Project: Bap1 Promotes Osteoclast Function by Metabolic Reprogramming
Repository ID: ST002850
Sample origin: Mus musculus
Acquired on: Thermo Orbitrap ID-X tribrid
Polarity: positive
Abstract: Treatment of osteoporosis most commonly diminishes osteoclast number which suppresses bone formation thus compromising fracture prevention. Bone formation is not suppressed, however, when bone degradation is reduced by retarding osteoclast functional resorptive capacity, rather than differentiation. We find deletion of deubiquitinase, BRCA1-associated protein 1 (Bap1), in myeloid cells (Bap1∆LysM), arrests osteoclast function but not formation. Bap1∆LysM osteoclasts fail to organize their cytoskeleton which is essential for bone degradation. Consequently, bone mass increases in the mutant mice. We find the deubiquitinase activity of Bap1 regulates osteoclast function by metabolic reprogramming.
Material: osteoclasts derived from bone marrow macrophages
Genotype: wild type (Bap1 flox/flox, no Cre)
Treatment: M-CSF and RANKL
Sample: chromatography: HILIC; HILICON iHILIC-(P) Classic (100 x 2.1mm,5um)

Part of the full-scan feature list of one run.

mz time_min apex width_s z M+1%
122.096 8.59 4.4e5 15 - -
132.077 8.62 2.2e5 7 - -
260.197 8.65 6.9e5 13 1 11
104.107 8.78 4.4e6 8 - -
176.971 8.78 4.9e5 42 - -
352.935 8.78 2.2e5 116 - -
265.112 8.81 1.9e5 17 1 12
144.982 8.84 3.5e5 17 - -
144.982 8.94 3.7e5 10 - -
98.071 8.94 2.6e5 21 - -
122.096 9.00 5.1e5 13 - -
176.971 9.00 4.8e5 50 - -
144.982 9.13 3.4e5 10 - -
76.076 9.13 2.8e5 10 1 3
76.076 9.16 2.2e5 13 1 3
203.150 9.25 2.8e5 11 1 7
122.096 9.29 5.1e5 29 - -
92.037 9.29 3.1e5 29 - -
98.071 9.29 2.4e5 13 - -
138.091 9.29 2.0e5 40 - -
212.095 9.54 2.1e5 15 - -
122.097 9.57 5.1e5 33 - -
144.982 9.57 3.9e5 36 - -
92.037 9.57 3.0e5 38 - -
98.071 9.57 2.6e5 31 - -
212.095 9.64 2.1e5 23 - -
137.071 9.70 3.4e5 6 1 8
122.097 9.80 5.1e5 13 - -
144.982 9.80 3.7e5 29 - -
92.037 9.80 2.6e5 17 - -
123.055 9.83 2.2e5 12 - -
98.071 9.99 2.4e5 8 - -
122.096 10.08 4.7e5 12 - -
115.087 10.08 2.6e5 50 1 4
132.077 10.18 1.1e6 8 - -
122.097 10.21 5.0e5 27 - -
176.971 10.21 4.1e5 36 - -
98.071 10.21 2.7e5 19 - -
138.091 10.21 1.9e5 15 - -
92.037 10.24 2.3e5 13 - -
257.933 10.31 6.0e5 12 - -
176.971 10.37 3.8e5 19 - -
115.087 10.37 2.4e5 29 - -
132.077 10.47 7.1e5 12 1 3
147.113 10.47 4.1e5 12 1 5
98.071 10.47 2.6e5 17 - -
212.095 10.47 2.0e5 44 - -
138.091 10.56 2.0e5 29 - -
122.096 10.66 4.8e5 10 - -
98.071 10.66 2.5e5 8 - -
176.122 10.69 2.3e5 6 1 2
122.097 10.72 4.5e5 15 - -
176.122 10.76 2.2e5 10 1 3
132.077 10.76 2.0e5 6 - -
144.982 10.79 2.8e5 11 - -
98.071 10.85 2.5e5 19 - -
92.037 10.85 2.2e5 29 - -
122.097 11.01 4.5e5 12 - -
144.982 11.01 3.0e5 10 - -
98.071 11.04 2.2e5 8 - -
132.077 11.11 3.0e5 10 - -
144.982 11.20 3.3e5 15 - -
176.971 11.30 3.8e5 29 - -
212.095 11.30 2.0e5 27 - -
144.982 11.33 3.4e5 17 - -
98.071 11.49 2.7e5 25 - -
123.055 11.53 2.0e5 39 - -
176.971 11.56 3.9e5 14 - -
144.982 11.56 3.7e5 8 - -
122.097 11.59 4.5e5 16 - -
98.071 11.59 2.7e5 31 - -
138.091 11.59 1.9e5 46 - -
128.954 11.66 4.0e5 6 - -
274.910 11.72 7.2e5 9 - -
220.935 11.72 1.9e5 20 - -
234.918 11.78 4.2e6 7 1 2
128.953 11.84 1.5e7 5 1 1
274.910 11.84 4.3e6 10 1 2
168.946 11.84 2.3e6 12 1 1
340.882 11.84 2.1e6 10 1 3
144.927 11.84 1.2e6 7 - -
380.875 11.84 7.6e5 9 1 3
424.864 11.84 4.8e5 9 1 5
446.846 11.84 4.1e5 9 1 4
402.882 11.84 4.1e5 9 1 5
318.900 11.84 3.9e5 10 1 4
486.865 11.84 2.8e5 9 1 4
184.920 11.84 2.4e5 7 - -
208.939 11.84 2.1e5 12 - -
570.847 11.84 1.9e5 9 1 7
128.954 11.87 1.4e7 14 1 1
144.928 11.90 4.7e6 18 - -
290.884 11.90 1.6e6 10 1 2
356.856 11.90 7.4e5 10 1 4
396.849 11.90 3.0e5 10 1 5
78.956 11.90 2.9e5 5 - -
250.892 11.93 2.0e6 12 1 2
160.901 11.93 1.9e6 5 - -
184.920 11.93 9.9e5 12 1 1
266.866 11.93 9.5e5 5 1 3
200.894 11.93 3.5e5 5 - -
162.899 11.93 2.4e5 5 - -
306.858 11.95 8.6e5 12 1 2
372.830 11.95 4.0e5 10 1 4
146.926 11.95 3.3e5 10 - -
266.866 11.98 1.3e6 9 1 2
176.875 11.98 6.6e5 5 - -
200.894 11.98 6.3e5 11 1 1
322.832 11.98 4.3e5 13 1 2
388.804 11.98 2.0e5 12 - -
160.901 12.01 3.8e6 9 1 1
282.840 12.01 5.7e5 13 1 2
94.930 12.01 4.9e5 9 - -
146.926 12.01 2.7e5 13 - -
176.875 12.04 8.8e5 7 1 1
78.956 12.04 5.6e5 15 - -
122.096 12.10 4.5e5 19 - -
122.097 12.23 4.5e5 19 - -
98.071 12.26 2.5e5 21 - -
94.930 12.26 2.0e5 12 - -
138.091 12.29 1.9e5 21 - -
123.055 12.29 1.9e5 25 - -
144.982 12.52 3.6e5 41 - -
176.971 12.55 3.9e5 27 - -
98.071 12.55 2.6e5 17 - -
212.095 12.55 2.2e5 46 - -
98.071 12.58 2.3e5 8 - -
138.091 12.62 1.9e5 27 - -
98.071 12.78 2.1e5 12 - -
122.097 13.10 4.1e5 10 1 9
176.971 13.10 4.0e5 31 - -
144.982 13.10 3.5e5 25 - -
144.982 13.16 3.3e5 10 - -
212.095 13.16 2.6e5 35 - -
98.071 13.32 2.2e5 10 - -
122.097 13.45 4.6e5 17 - -
144.982 13.45 3.4e5 15 - -
98.071 13.45 2.3e5 12 - -
176.971 13.49 3.9e5 23 - -
144.982 13.62 3.3e5 17 - -
123.055 13.62 1.9e5 10 - -
176.971 13.68 4.0e5 8 - -
212.095 13.68 2.5e5 15 - -
98.071 13.68 2.4e5 12 - -
123.055 13.68 2.1e5 10 - -
138.091 13.71 1.9e5 25 - -
212.095 13.87 3.1e5 10 - -
203.085 13.91 5.8e6 8 - -
122.097 13.91 4.6e5 45 - -
144.982 13.94 2.8e5 20 - -
98.071 13.94 1.9e5 16 - -
176.971 14.01 5.8e5 21 - -
123.055 14.30 2.1e5 14 - -
212.095 14.46 3.7e5 45 - -
176.971 14.49 5.3e5 35 - -
212.095 14.75 4.1e5 16 - -
123.055 14.75 2.4e5 29 - -
144.982 14.88 1.9e5 6 - -
123.055 14.95 2.1e5 19 - -
176.971 15.01 4.7e5 29 - -
144.982 15.05 2.4e5 12 - -
144.982 15.14 2.7e5 6 - -
144.982 15.21 2.8e5 8 - -
123.055 15.24 2.3e5 29 - -
98.071 15.24 2.0e5 12 - -
144.982 15.34 2.8e5 17 - -
122.097 15.37 5.2e5 14 - -
144.982 15.43 2.7e5 8 - -
122.097 15.66 5.2e5 21 - -
123.055 15.66 2.2e5 21 - -
212.095 15.73 3.7e5 33 - -
98.071 15.73 2.1e5 25 - -
144.982 15.92 3.2e5 25 - -
138.091 15.92 1.8e5 17 - -
